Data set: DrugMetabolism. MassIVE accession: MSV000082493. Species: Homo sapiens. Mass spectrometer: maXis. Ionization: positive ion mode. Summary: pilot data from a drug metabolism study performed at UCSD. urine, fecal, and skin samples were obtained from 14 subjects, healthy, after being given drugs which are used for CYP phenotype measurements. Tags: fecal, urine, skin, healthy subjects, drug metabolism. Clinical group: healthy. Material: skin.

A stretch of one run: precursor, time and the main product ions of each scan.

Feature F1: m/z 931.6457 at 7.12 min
strong (>30%): 931.6409
medium (5-30%): 929.1671 929.6611 853.5802 101.0913 215.1465
weak (<5%): 117.0880 505.3273 679.4524 311.1944 389.2468 920.6176 929.2677 475.3144 927.2512 159.1366 175.1293 447.2910 754.4340 795.5484 99.0797 621.4075 737.5021 928.7006 332.2508 929.5713 505.8471 563.3799

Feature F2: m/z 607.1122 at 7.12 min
strong (>30%): 175.1320 117.0863 108.0834 137.1053 233.1765 99.0782 166.1268
medium (5-30%): 157.1203 87.0394 262.1931 115.0727 158.1247 367.2732 407.2954 604.4875 176.1379 349.2471 195.1193 227.1764 603.5400 167.1370 395.3807 468.3513 599.4465 137.1274 204.1500 101.0928 603.5021

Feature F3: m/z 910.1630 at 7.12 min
strong (>30%): 233.1756 175.1318 117.0877 291.2188 204.1550 262.1957 101.0930
medium (5-30%): 349.2622 115.0719 157.1177 137.1040 99.0772 166.1253 407.3043 159.1354 320.2410 657.4692 108.0808 291.7146 215.1627 541.3965 715.5084 292.2215 542.4229 483.3528 300.2258 425.3114 523.3990

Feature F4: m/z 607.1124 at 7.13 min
strong (>30%): 117.0872 175.1324 108.0831 166.1289 157.1203 233.1754 137.1077
medium (5-30%): 291.2220 407.3050 87.0380 101.0935 605.4191 176.1322 115.0699 146.1226 231.0134 560.2714 431.4080 268.2355 213.7840 412.3627 204.1571 275.2291 320.2313 207.1449 409.7725 541.3643 371.0963

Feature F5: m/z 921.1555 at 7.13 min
strong (>30%): 302.2073 186.1226 175.1316 244.1649 273.1892 157.1179 233.1719 621.4224 737.5037 679.4594 389.2605 505.3424 447.2964 117.0898 795.5508 563.3774 911.6304 101.0925 206.1378 738.5095 853.5910 854.5880 331.2160 360.7484
medium (5-30%): 215.1491 99.0733 115.0725 680.4579

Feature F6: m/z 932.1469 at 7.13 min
strong (>30%): 932.1436
medium (5-30%): 929.6672 929.1483 930.6271
weak (<5%): 175.1308 930.1746 680.4705 217.1826 447.3022 737.5128 505.3398 118.0905 564.3754 81.0255 563.3777 215.1424 302.2053 834.2407 853.5802 621.4258 797.5390 928.6454 349.2829 382.1485 795.5404 157.1266 201.1606 340.2290

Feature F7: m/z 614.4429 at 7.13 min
strong (>30%): 611.4642 108.0820
medium (5-30%): 612.4672 137.1051 175.1320 233.1737 195.8042 215.1465 185.1100 505.3369 447.2883 186.1165 389.2502 117.0868 302.2040 204.1487 157.1190 415.3045
weak (<5%): 309.2259 503.3121 610.9452 563.3752 390.2636 412.3635 115.0709 356.2742 349.2660 450.2614

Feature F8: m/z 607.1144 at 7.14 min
strong (>30%): 175.1314 117.0872 108.0822 137.1042 233.1747 166.1256
medium (5-30%): 204.1535 367.2687 115.0696 99.0780 234.1764 291.2229 79.0586 118.0884 262.1962 215.1408 101.0912 349.2634 425.3035 289.2075 604.4549 542.0006 604.4174 189.1342 309.2284 426.3181 600.4441 224.1750

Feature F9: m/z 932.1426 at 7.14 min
strong (>30%): 932.1437
medium (5-30%): 929.6609 929.1632 930.1778
weak (<5%): 505.3376 679.4534 117.0866 795.5516 236.1689 389.2593 159.1370 447.2976 928.6488 186.1214 737.4927 273.1929 920.5034 546.3710 621.3987 683.7657 525.4448 850.4342 311.7246 513.2594 708.5120 738.0335 923.2022 133.0819

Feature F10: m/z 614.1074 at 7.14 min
strong (>30%): 611.4650 612.4662 117.0884
medium (5-30%): 175.1317 108.0826 447.2905 505.3308 137.1061 166.1242 186.1217 233.1703 264.1780 244.1590 81.0265 195.1465 371.2439 389.2507 610.9427 209.0717 101.0908 87.0396 253.8457 291.2137 118.0923 176.1347 255.1386 99.0727 207.1410

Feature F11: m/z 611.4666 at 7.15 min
strong (>30%): 611.4653
medium (5-30%): 137.1071 175.1337 108.0828 206.1399 233.1743 505.3451 166.1280 291.2166 117.0858 447.2908 244.1575 215.1459 157.1200 195.8112 89.0549 99.0778 195.1512 224.1721 609.9288 365.1336 503.3143 271.1870
weak (<5%): 412.3676 235.1608 389.2571 350.2760 295.1435

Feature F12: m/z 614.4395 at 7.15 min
strong (>30%): 611.4658 612.4680 137.1047 215.1482 117.0889 175.1321 108.0822 233.1742 389.2552 195.1474
medium (5-30%): 115.0704 99.0783 166.1287 253.8487 157.0973 157.1208 320.7381 195.8027 196.1399 317.8909 291.2126 448.2967 206.1450 186.1224 235.1588 253.1896 320.2331 427.2970
